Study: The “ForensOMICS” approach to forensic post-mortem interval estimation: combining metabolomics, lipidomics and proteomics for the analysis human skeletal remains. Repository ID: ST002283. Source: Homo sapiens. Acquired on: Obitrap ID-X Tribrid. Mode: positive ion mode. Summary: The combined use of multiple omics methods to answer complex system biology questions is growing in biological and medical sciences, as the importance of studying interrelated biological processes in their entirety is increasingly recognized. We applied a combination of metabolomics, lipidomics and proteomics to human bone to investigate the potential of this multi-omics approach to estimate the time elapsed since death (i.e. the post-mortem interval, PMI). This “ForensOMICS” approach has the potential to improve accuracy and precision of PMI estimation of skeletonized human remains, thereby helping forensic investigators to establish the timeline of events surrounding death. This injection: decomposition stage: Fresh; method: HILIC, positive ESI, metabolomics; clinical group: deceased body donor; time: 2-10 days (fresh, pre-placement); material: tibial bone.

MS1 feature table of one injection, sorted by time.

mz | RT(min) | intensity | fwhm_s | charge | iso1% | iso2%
567.694 | 5.29 | 6.8e4 | 7 | - | - | -
690.994 | 5.29 | 6.5e4 | 3 | - | - | -
666.129 | 5.29 | 6.5e4 | 6 | - | - | -
598.084 | 5.29 | 6.4e4 | 11 | - | - | -
688.433 | 5.29 | 6.1e4 | 9 | - | - | -
136.050 | 5.29 | 6.0e4 | 3 | - | - | -
453.784 | 5.29 | 5.9e4 | 4 | - | - | -
204.134 | 5.29 | 5.8e4 | 6 | - | - | -
328.232 | 5.29 | 5.5e4 | 3 | - | - | -
279.231 | 5.29 | 5.1e4 | 6 | - | - | -
612.424 | 5.31 | 6.0e4 | 9 | - | - | -
214.118 | 5.32 | 2.0e5 | 7 | - | - | -
601.939 | 5.33 | 3.7e5 | 10 | 2 | 49 | -
813.570 | 5.33 | 3.5e5 | 11 | - | - | -
535.399 | 5.33 | 3.4e5 | 13 | - | - | -
770.547 | 5.33 | 3.0e5 | 8 | - | - | -
616.456 | 5.33 | 3.0e5 | 12 | - | - | -
756.030 | 5.33 | 2.9e5 | 6 | 1 | 11 | -
835.583 | 5.33 | 2.9e5 | 8 | 1 | 48 | -
665.417 | 5.33 | 2.7e5 | 8 | - | - | -
904.690 | 5.33 | 2.6e5 | 8 | - | - | -
857.596 | 5.33 | 2.4e5 | 4 | 2 | 91 | -
548.392 | 5.33 | 2.3e5 | 4 | - | - | -
326.377 | 5.33 | 2.3e5 | 10 | - | - | -
860.664 | 5.33 | 2.3e5 | 8 | - | - | -
734.519 | 5.33 | 2.2e5 | 6 | - | - | -
948.716 | 5.33 | 2.2e5 | 8 | - | - | -
772.612 | 5.33 | 2.1e5 | 4 | 1 | 35 | -
816.638 | 5.33 | 2.1e5 | 8 | 1 | 50 | -
643.906 | 5.33 | 2.0e5 | 4 | - | - | -
753.469 | 5.33 | 2.0e5 | 6 | - | - | -
550.417 | 5.33 | 2.0e5 | 4 | - | - | -
992.742 | 5.33 | 1.9e5 | 7 | 1 | 54 | -
799.555 | 5.33 | 1.8e5 | 8 | 2 | 104 | -
646.467 | 5.33 | 1.8e5 | 10 | - | - | -
624.454 | 5.33 | 1.8e5 | 8 | - | - | -
438.378 | 5.33 | 1.7e5 | 3 | 1 | 21 | -
534.050 | 5.33 | 1.7e5 | 5 | 3 | 51 | -
526.430 | 5.33 | 1.6e5 | 6 | - | - | -
621.892 | 5.33 | 1.5e5 | 6 | - | - | -
775.983 | 5.33 | 1.4e5 | 4 | - | - | -
832.633 | 5.33 | 1.3e5 | 4 | - | - | -
920.685 | 5.33 | 1.3e5 | 6 | 1 | 80 | -
880.111 | 5.33 | 1.3e5 | 6 | 2 | 79 | -
744.581 | 5.33 | 1.3e5 | 5 | - | - | -
555.351 | 5.33 | 1.3e5 | 4 | - | - | -
349.182 | 5.33 | 1.2e5 | 2 | - | - | -
788.606 | 5.33 | 1.2e5 | 8 | 1 | 43 | -
700.555 | 5.33 | 1.2e5 | 4 | 1 | 36 | -
483.877 | 5.33 | 1.0e5 | 5 | - | - | -
819.508 | 5.33 | 1.0e5 | 7 | - | - | -
305.156 | 5.33 | 9.7e4 | 3 | - | - | -
612.502 | 5.33 | 9.7e4 | 3 | - | - | -
729.589 | 5.33 | 9.5e4 | 4 | - | - | -
841.520 | 5.33 | 9.4e4 | 4 | - | - | -
524.450 | 5.33 | 9.1e4 | 6 | - | - | -
965.715 | 5.33 | 8.9e4 | 4 | - | - | -
424.362 | 5.33 | 8.8e4 | 4 | - | - | -
656.529 | 5.33 | 8.7e4 | 4 | 1 | 50 | -
568.476 | 5.33 | 8.6e4 | 5 | - | - | -
327.381 | 5.33 | 8.5e4 | 2 | - | - | -
924.138 | 5.33 | 7.6e4 | 18 | - | - | -
798.499 | 5.33 | 7.4e4 | 3 | - | - | -
866.095 | 5.33 | 7.3e4 | 4 | - | - | -
197.091 | 5.33 | 7.2e4 | 6 | - | - | -
436.399 | 5.33 | 7.1e4 | 4 | - | - | -
732.459 | 5.33 | 7.0e4 | 9 | - | - | -
804.487 | 5.33 | 6.9e4 | 7 | - | - | -
609.385 | 5.33 | 6.7e4 | 9 | - | - | -
572.932 | 5.33 | 6.7e4 | 8 | - | - | -
713.007 | 5.33 | 6.7e4 | 6 | - | - | -
251.184 | 5.33 | 6.7e4 | 8 | - | - | -
261.130 | 5.33 | 6.4e4 | 3 | - | - | -
863.534 | 5.33 | 6.2e4 | 12 | 1 | 57 | -
844.584 | 5.33 | 6.1e4 | 9 | - | - | -
540.445 | 5.33 | 5.9e4 | 6 | - | - | -
666.466 | 5.33 | 5.6e4 | 4 | - | - | -
644.407 | 5.33 | 5.6e4 | 3 | - | - | -
511.827 | 5.33 | 5.6e4 | 4 | - | - | -
907.559 | 5.33 | 5.6e4 | 11 | 1 | 65 | -
784.488 | 5.33 | 5.6e4 | 9 | - | - | -
345.230 | 5.33 | 5.5e4 | 6 | - | - | -
236.100 | 5.33 | 5.5e4 | 5 | - | - | -
580.929 | 5.33 | 5.5e4 | 7 | - | - | -
788.476 | 5.33 | 5.5e4 | 12 | - | - | -
886.048 | 5.33 | 5.4e4 | 6 | - | - | -
508.993 | 5.33 | 5.4e4 | 5 | - | - | -
936.566 | 5.33 | 5.3e4 | 12 | - | - | -
708.510 | 5.33 | 5.3e4 | 8 | 1 | 70 | -
828.513 | 5.33 | 5.1e4 | 3 | - | - | -
372.259 | 5.33 | 5.1e4 | 8 | - | - | -
553.485 | 5.33 | 5.0e4 | 11 | - | - | -
777.542 | 5.34 | 2.1e5 | 7 | - | - | -
578.077 | 5.34 | 1.8e5 | 7 | - | - | -
712.506 | 5.34 | 1.7e5 | 9 | - | - | -
607.093 | 5.34 | 1.3e5 | 6 | 1 | 25 | -
471.794 | 5.34 | 1.1e5 | 6 | - | - | -
638.970 | 5.34 | 1.0e5 | 4 | - | - | -
596.711 | 5.34 | 9.3e4 | 7 | - | - | -
483.186 | 5.34 | 8.7e4 | 5 | - | - | -
887.606 | 5.34 | 7.0e4 | 10 | 2 | 82 | -
480.425 | 5.34 | 6.8e4 | 4 | - | - | -
494.318 | 5.34 | 6.0e4 | 2 | - | - | -
722.507 | 5.34 | 5.4e4 | 4 | - | - | -
200.102 | 5.34 | 5.0e4 | 6 | - | - | -
837.088 | 5.34 | 4.9e4 | 12 | - | - | -
315.165 | 5.35 | 5.2e4 | 6 | - | - | -
145.097 | 5.36 | 2.5e5 | 36 | - | - | -
194.117 | 5.36 | 9.1e4 | 78 | - | - | -
247.143 | 5.38 | 2.4e5 | 6 | 1 | 17 | -
337.147 | 5.38 | 8.3e4 | 7 | - | - | -
201.134 | 5.38 | 5.5e4 | 5 | - | - | -
188.070 | 5.38 | 5.4e4 | 5 | - | - | -
298.139 | 5.38 | 5.2e4 | 10 | - | - | -
121.064 | 5.40 | 5.7e4 | 6 | - | - | -
754.473 | 5.41 | 6.0e4 | 2 | - | - | -
323.132 | 5.41 | 5.3e4 | 6 | - | - | -
864.038 | 5.45 | 1.1e5 | 3 | - | - | -
429.244 | 5.45 | 1.0e5 | 2 | - | - | -
525.042 | 5.45 | 5.1e4 | 2 | - | - | -
207.206 | 5.47 | 3.3e5 | 5 | - | - | -
104.407 | 5.47 | 2.3e5 | 4 | - | - | -
103.808 | 5.48 | 2.8e5 | 5 | - | - | -
879.610 | 5.48 | 2.0e5 | 6 | - | - | -
448.216 | 5.48 | 1.7e5 | 7 | - | - | -
103.806 | 5.48 | 1.2e5 | 5 | - | - | -
104.408 | 5.48 | 1.2e5 | 6 | - | - | -
342.176 | 5.50 | 1.3e5 | 6 | - | - | -
426.234 | 5.50 | 1.3e5 | 8 | - | - | -
364.158 | 5.52 | 1.9e5 | 7 | - | - | -
105.103 | 5.53 | 3.7e5 | 3 | - | - | -
299.134 | 5.53 | 6.4e4 | 5 | - | - | -
146.081 | 5.54 | 6.3e4 | 5 | - | - | -
295.225 | 5.54 | 5.2e4 | 2 | - | - | -
104.122 | 5.55 | 1.1e5 | 8 | - | - | -
308.121 | 5.55 | 5.3e4 | 7 | - | - | -
173.461 | 5.56 | 2.3e5 | 3 | - | - | -
103.808 | 5.56 | 9.1e4 | 4 | - | - | -
367.197 | 5.56 | 6.7e4 | 6 | - | - | -
126.054 | 5.57 | 3.8e5 | 5 | - | - | -
309.116 | 5.58 | 8.2e4 | 6 | - | - | -
110.071 | 5.60 | 7.8e4 | 6 | - | - | -
160.133 | 5.61 | 2.3e5 | 8 | 1 | 11 | -
173.091 | 5.61 | 1.6e5 | 5 | - | - | -
124.075 | 5.61 | 1.1e5 | 5 | - | - | -
496.420 | 5.61 | 7.5e4 | 5 | - | - | -
666.421 | 5.61 | 6.7e4 | 6 | - | - | -
745.584 | 5.61 | 5.4e4 | 5 | - | - | -
760.462 | 5.61 | 5.1e4 | 6 | - | - | -
602.943 | 5.61 | 5.0e4 | 5 | - | - | -
217.081 | 5.62 | 5.8e4 | 8 | - | - | -
173.461 | 5.63 | 3.0e5 | 2 | - | - | -
228.134 | 5.63 | 7.5e4 | 7 | - | - | -
238.079 | 5.63 | 5.5e4 | 10 | - | - | -
270.108 | 5.63 | 5.2e4 | 7 | - | - | -
194.117 | 5.66 | 1.6e5 | 10 | - | - | -
227.149 | 5.69 | 9.1e4 | 8 | - | - | -
126.054 | 5.70 | 4.0e5 | 20 | - | - | -
173.460 | 5.70 | 2.2e5 | 2 | - | - | -
568.398 | 5.70 | 1.1e5 | 5 | - | - | -
641.775 | 5.70 | 5.0e4 | 10 | - | - | -
413.214 | 5.71 | 8.3e4 | 5 | - | - | -
680.476 | 5.71 | 7.2e4 | 9 | - | - | -
346.276 | 5.71 | 6.8e4 | 3 | - | - | -
394.352 | 5.71 | 6.0e4 | 39 | - | - | -
498.266 | 5.71 | 5.4e4 | 10 | - | - | -
396.187 | 5.71 | 5.2e4 | 11 | - | - | -
128.081 | 5.72 | 8.0e4 | 7 | - | - | -
902.625 | 5.72 | 7.4e4 | 7 | - | - | -
125.070 | 5.72 | 6.4e4 | 8 | - | - | -
779.046 | 5.72 | 5.6e4 | 5 | - | - | -
492.376 | 5.72 | 5.0e4 | 10 | - | - | -
866.597 | 5.72 | 4.9e4 | 12 | - | - | -
368.192 | 5.75 | 2.2e5 | 7 | - | - | -
390.174 | 5.75 | 1.5e5 | 6 | 1 | 19 | -
554.058 | 5.75 | 9.8e4 | 21 | - | - | -
426.245 | 5.75 | 6.2e4 | 7 | - | - | -
413.250 | 5.75 | 5.3e4 | 5 | - | - | -
275.074 | 5.76 | 2.9e5 | 7 | 1 | 13 | -
637.113 | 5.76 | 9.2e4 | 2 | - | - | -
214.118 | 5.76 | 6.9e4 | 8 | - | - | -
382.208 | 5.76 | 5.2e4 | 9 | - | - | -
190.118 | 5.77 | 1.1e5 | 5 | - | - | -
157.108 | 5.77 | 1.0e5 | 8 | - | - | -
194.128 | 5.77 | 8.1e4 | 5 | - | - | -
231.144 | 5.78 | 2.1e5 | 6 | - | - | -
228.170 | 5.79 | 5.5e4 | 11 | - | - | -
146.117 | 5.80 | 1.2e5 | 7 | - | - | -
202.179 | 5.83 | 1.9e5 | 6 | 1 | 17 | -
356.192 | 5.83 | 7.5e4 | 8 | - | - | -
665.795 | 5.83 | 6.4e4 | 11 | - | - | -
266.110 | 5.83 | 6.4e4 | 7 | - | - | -
400.218 | 5.83 | 5.0e4 | 13 | - | - | -
857.596 | 5.84 | 2.3e5 | 3 | 2 | 93 | -
572.430 | 5.84 | 2.0e5 | 37 | - | - | -
734.519 | 5.84 | 1.9e5 | 5 | 2 | 47 | -
563.401 | 5.84 | 1.8e5 | 18 | - | - | -
539.048 | 5.84 | 1.4e5 | 2 | - | - | -
233.149 | 5.84 | 1.3e5 | 5 | - | - | -
876.659 | 5.84 | 1.3e5 | 14 | - | - | -
666.129 | 5.84 | 1.3e5 | 2 | - | - | -
553.723 | 5.84 | 1.3e5 | 8 | - | - | -
901.623 | 5.84 | 1.2e5 | 6 | - | - | -
749.036 | 5.84 | 1.2e5 | 11 | - | - | -
508.456 | 5.84 | 9.5e4 | 28 | - | - | -
773.615 | 5.84 | 8.6e4 | 16 | - | - | -
910.120 | 5.84 | 8.4e4 | 3 | - | - | -
512.414 | 5.84 | 8.0e4 | 12 | - | - | -
907.560 | 5.84 | 7.8e4 | 2 | - | - | -
924.640 | 5.84 | 7.7e4 | 3 | - | - | -
722.508 | 5.84 | 7.6e4 | 8 | - | - | -
833.636 | 5.84 | 6.2e4 | 6 | - | - | -
921.688 | 5.84 | 6.1e4 | 16 | - | - | -
572.931 | 5.84 | 5.9e4 | 6 | - | - | -
859.101 | 5.84 | 5.9e4 | 2 | - | - | -
888.108 | 5.84 | 5.8e4 | 23 | - | - | -
757.034 | 5.84 | 5.8e4 | 9 | - | - | -
483.407 | 5.84 | 5.6e4 | 12 | - | - | -
801.060 | 5.84 | 5.5e4 | 8 | - | - | -
131.081 | 5.84 | 5.2e4 | 7 | - | - | -
293.112 | 5.84 | 5.1e4 | 7 | - | - | -
143.117 | 5.87 | 6.5e4 | 8 | - | - | -
813.570 | 5.89 | 4.1e5 | 23 | 1 | 44 | -
535.399 | 5.89 | 4.0e5 | 38 | - | - | -
748.535 | 5.89 | 3.6e5 | 33 | - | - | -
335.131 | 5.89 | 3.4e5 | 7 | 1 | 17 | -
777.541 | 5.89 | 3.3e5 | 5 | - | - | -
835.583 | 5.89 | 2.8e5 | 33 | - | - | -
173.461 | 5.89 | 2.4e5 | 2 | - | - | -
860.664 | 5.89 | 2.3e5 | 8 | 1 | 56 | -
578.076 | 5.89 | 2.3e5 | 3 | 3 | 55 | -
326.377 | 5.89 | 2.3e5 | 30 | 1 | 24 | -
533.716 | 5.89 | 2.2e5 | 2 | - | - | -
816.638 | 5.89 | 2.0e5 | 33 | - | - | -
772.612 | 5.89 | 1.9e5 | 20 | - | - | -
800.057 | 5.89 | 1.9e5 | 33 | 2 | 61 | -
327.200 | 5.89 | 1.9e5 | 8 | - | - | -
513.887 | 5.89 | 1.8e5 | 29 | - | - | -
580.428 | 5.89 | 1.6e5 | 3 | - | - | -
705.010 | 5.89 | 1.6e5 | 5 | - | - | -
684.560 | 5.89 | 1.5e5 | 3 | - | - | -
822.070 | 5.89 | 1.4e5 | 2 | - | - | -
740.461 | 5.89 | 1.4e5 | 2 | - | - | -
607.093 | 5.89 | 1.4e5 | 19 | 3 | 113 | -
721.505 | 5.89 | 1.4e5 | 8 | - | - | -
728.586 | 5.89 | 1.3e5 | 25 | - | - | -
640.534 | 5.89 | 1.3e5 | 8 | - | - | -
964.711 | 5.89 | 1.3e5 | 2 | - | - | -
902.124 | 5.89 | 1.3e5 | 6 | - | - | -
445.287 | 5.89 | 1.3e5 | 3 | - | - | -
920.685 | 5.89 | 1.3e5 | 24 | - | - | -
832.633 | 5.89 | 1.2e5 | 6 | - | - | -
163.122 | 5.89 | 1.2e5 | 6 | - | - | -
438.378 | 5.89 | 1.1e5 | 42 | - | - | -
993.746 | 5.89 | 1.1e5 | 3 | 1 | 32 | -
843.581 | 5.89 | 1.1e5 | 5 | - | - | -
305.156 | 5.89 | 1.1e5 | 3 | - | - | -
682.997 | 5.89 | 1.1e5 | 23 | - | - | -
612.502 | 5.89 | 1.1e5 | 2 | - | - | -
593.086 | 5.89 | 1.1e5 | 16 | - | - | -
539.382 | 5.89 | 1.1e5 | 3 | - | - | -
924.137 | 5.89 | 1.0e5 | 2 | - | - | -
393.209 | 5.89 | 1.0e5 | 3 | - | - | -
570.456 | 5.89 | 1.0e5 | 14 | - | - | -
597.749 | 5.89 | 9.4e4 | 6 | - | - | -
865.594 | 5.89 | 9.3e4 | 12 | - | - | -
552.482 | 5.89 | 8.8e4 | 27 | - | - | -
539.281 | 5.89 | 8.7e4 | 23 | - | - | -
568.476 | 5.89 | 8.3e4 | 4 | - | - | -
651.454 | 5.89 | 8.0e4 | 7 | - | - | -
524.451 | 5.89 | 7.7e4 | 27 | - | - | -
452.394 | 5.89 | 7.7e4 | 8 | - | - | -
358.207 | 5.89 | 7.2e4 | 8 | - | - | -
877.662 | 5.89 | 7.2e4 | 18 | - | - | -
909.619 | 5.89 | 6.9e4 | 5 | - | - | -
261.130 | 5.89 | 6.8e4 | 4 | - | - | -
506.391 | 5.89 | 6.7e4 | 23 | - | - | -
614.482 | 5.89 | 6.6e4 | 8 | - | - | -
713.008 | 5.89 | 6.6e4 | 6 | - | - | -
436.399 | 5.89 | 6.3e4 | 13 | - | - | -
468.388 | 5.89 | 6.1e4 | 43 | - | - | -
598.418 | 5.89 | 6.0e4 | 5 | - | - | -
116.081 | 5.89 | 6.0e4 | 4 | - | - | -
511.827 | 5.89 | 6.0e4 | 8 | - | - | -
556.440 | 5.89 | 6.0e4 | 3 | - | - | -
420.404 | 5.89 | 5.7e4 | 8 | - | - | -
481.261 | 5.89 | 5.4e4 | 3 | - | - | -
514.389 | 5.89 | 5.4e4 | 15 | - | - | -
371.203 | 5.89 | 5.3e4 | 6 | - | - | -
305.302 | 5.89 | 5.1e4 | 7 | - | - | -
169.096 | 5.89 | 5.1e4 | 22 | - | - | -
424.363 | 5.89 | 5.0e4 | 35 | - | - | -
423.776 | 5.89 | 5.0e4 | 4 | - | - | -
760.461 | 5.89 | 4.9e4 | 27 | - | - | -
313.150 | 5.90 | 3.2e5 | 6 | 1 | 17 | -
608.096 | 5.90 | 5.4e4 | 4 | - | - | -
386.203 | 5.92 | 1.2e5 | 14 | - | - | -
369.176 | 5.93 | 1.3e5 | 13 | 1 | 19 | -
166.072 | 5.95 | 2.0e5 | 8 | - | - | -
120.055 | 5.95 | 1.0e5 | 6 | - | - | -
357.176 | 5.95 | 6.4e4 | 11 | - | - | -
408.185 | 5.99 | 1.7e5 | 9 | - | - | -
202.107 | 5.99 | 1.1e5 | 5 | - | - | -
176.102 | 6.00 | 6.1e4 | 5 | - | - | -
201.134 | 6.00 | 5.8e4 | 5 | - | - | -
564.357 | 6.02 | 3.7e5 | 18 | - | - | -
709.443 | 6.02 | 3.5e5 | 6 | 2 | 75 | -
344.227 | 6.02 | 3.4e5 | 42 | - | - | -
557.913 | 6.02 | 3.1e5 | 23 | 2 | 40 | -
616.457 | 6.02 | 3.0e5 | 40 | - | - | -
608.383 | 6.02 | 2.7e5 | 25 | - | - | -
505.890 | 6.02 | 2.5e5 | 23 | - | - | -
792.560 | 6.02 | 2.5e5 | 16 | - | - | -
646.467 | 6.02 | 2.4e5 | 8 | - | - | -
548.726 | 6.02 | 2.3e5 | 10 | - | - | -
272.123 | 6.02 | 2.0e5 | 10 | - | - | -
799.555 | 6.02 | 2.0e5 | 23 | - | - | -
304.299 | 6.02 | 1.9e5 | 31 | - | - | -
652.410 | 6.02 | 1.9e5 | 30 | - | - | -
821.568 | 6.02 | 1.8e5 | 19 | 1 | 58 | -
482.404 | 6.02 | 1.7e5 | 12 | - | - | -
583.074 | 6.02 | 1.6e5 | 5 | 3 | 59 | -
880.111 | 6.02 | 1.5e5 | 23 | - | - | -
477.309 | 6.02 | 1.5e5 | 17 | - | - | -
778.545 | 6.02 | 1.4e5 | 5 | - | - | -
364.149 | 6.02 | 1.4e5 | 8 | - | - | -
727.023 | 6.02 | 1.4e5 | 6 | - | - | -
286.139 | 6.02 | 1.4e5 | 8 | - | - | -
788.607 | 6.02 | 1.3e5 | 8 | - | - | -
292.126 | 6.02 | 1.3e5 | 4 | - | - | -
491.874 | 6.02 | 1.3e5 | 12 | - | - | -
526.430 | 6.02 | 1.3e5 | 33 | - | - | -
568.733 | 6.02 | 1.3e5 | 4 | - | - | -
644.407 | 6.02 | 1.3e5 | 2 | - | - | -
469.360 | 6.02 | 1.3e5 | 2 | - | - | -
489.313 | 6.02 | 1.2e5 | 13 | 2 | 35 | -
231.144 | 6.02 | 1.2e5 | 5 | - | - | -
270.144 | 6.02 | 1.2e5 | 9 | - | - | -
439.229 | 6.02 | 1.1e5 | 6 | - | - | -
842.023 | 6.02 | 1.1e5 | 5 | - | - | -
744.581 | 6.02 | 1.1e5 | 16 | - | - | -
549.060 | 6.02 | 1.1e5 | 7 | - | - | -
866.095 | 6.02 | 1.1e5 | 6 | - | - | -
771.049 | 6.02 | 9.8e4 | 18 | - | - | -
636.444 | 6.02 | 9.8e4 | 6 | - | - | -
651.119 | 6.02 | 9.7e4 | 4 | - | - | -
171.112 | 6.02 | 9.7e4 | 6 | - | - | -
401.261 | 6.02 | 9.5e4 | 44 | - | - | -
461.211 | 6.02 | 9.0e4 | 6 | - | - | -
371.227 | 6.02 | 8.9e4 | 17 | - | - | -
596.508 | 6.02 | 8.9e4 | 33 | - | - | -
194.128 | 6.02 | 8.9e4 | 4 | - | - | -
646.969 | 6.02 | 8.9e4 | 5 | - | - | -
197.091 | 6.02 | 8.5e4 | 9 | - | - | -
700.555 | 6.02 | 8.4e4 | 37 | - | - | -
578.745 | 6.02 | 8.2e4 | 5 | - | - | -
668.981 | 6.02 | 7.7e4 | 8 | - | - | -
173.462 | 6.02 | 7.7e4 | 3 | - | - | -
156.101 | 6.02 | 7.2e4 | 12 | - | - | -
480.424 | 6.02 | 7.1e4 | 5 | - | - | -
308.121 | 6.02 | 7.0e4 | 5 | - | - | -
655.077 | 6.02 | 6.9e4 | 8 | - | - | -
641.775 | 6.02 | 6.9e4 | 5 | - | - | -
519.041 | 6.02 | 6.8e4 | 6 | - | - | -
385.378 | 6.02 | 6.7e4 | 5 | - | - | -
130.049 | 6.02 | 6.7e4 | 9 | - | - | -
422.383 | 6.02 | 5.9e4 | 7 | - | - | -
423.776 | 6.02 | 5.7e4 | 9 | - | - | -
285.155 | 6.02 | 5.6e4 | 12 | - | - | -
602.942 | 6.02 | 5.3e4 | 9 | - | - | -
130.162 | 6.02 | 5.1e4 | 47 | - | - | -
294.105 | 6.04 | 9.3e4 | 9 | - | - | -
524.707 | 6.04 | 6.9e4 | 11 | - | - | -
656.529 | 6.06 | 6.7e4 | 19 | - | - | -
286.186 | 6.07 | 6.8e4 | 7 | - | - | -
472.250 | 6.09 | 5.1e4 | 7 | - | - | -
712.005 | 6.10 | 3.6e5 | 40 | 2 | 43 | -
704.509 | 6.10 | 3.5e5 | 30 | - | - | -
239.148 | 6.10 | 2.2e5 | 92 | 1 | 17 | -
577.365 | 6.10 | 2.2e5 | 5 | - | - | -
283.174 | 6.10 | 2.2e5 | 58 | 1 | 12 | -
563.067 | 6.10 | 1.9e5 | 52 | - | - | -
731.958 | 6.10 | 1.9e5 | 14 | - | - | -
592.752 | 6.10 | 1.7e5 | 7 | - | - | -
879.609 | 6.10 | 1.6e5 | 16 | 1 | 56 | -
483.375 | 6.10 | 1.5e5 | 11 | 1 | 25 | -
696.435 | 6.10 | 1.4e5 | 23 | - | - | -
528.404 | 6.10 | 1.4e5 | 10 | - | - | -
563.735 | 6.10 | 1.3e5 | 7 | - | - | -
300.201 | 6.10 | 1.2e5 | 31 | - | - | -
611.386 | 6.10 | 1.2e5 | 5 | - | - | -
858.600 | 6.10 | 1.2e5 | 10 | - | - | -
231.169 | 6.10 | 1.1e5 | 3 | - | - | -
905.693 | 6.10 | 1.0e5 | 38 | - | - | -
887.607 | 6.10 | 9.9e4 | 9 | - | - | -
598.084 | 6.10 | 9.5e4 | 7 | - | - | -
538.344 | 6.10 | 9.2e4 | 6 | - | - | -
524.372 | 6.10 | 9.1e4 | 7 | - | - | -
622.439 | 6.10 | 8.6e4 | 24 | - | - | -
616.958 | 6.10 | 8.5e4 | 13 | - | - | -
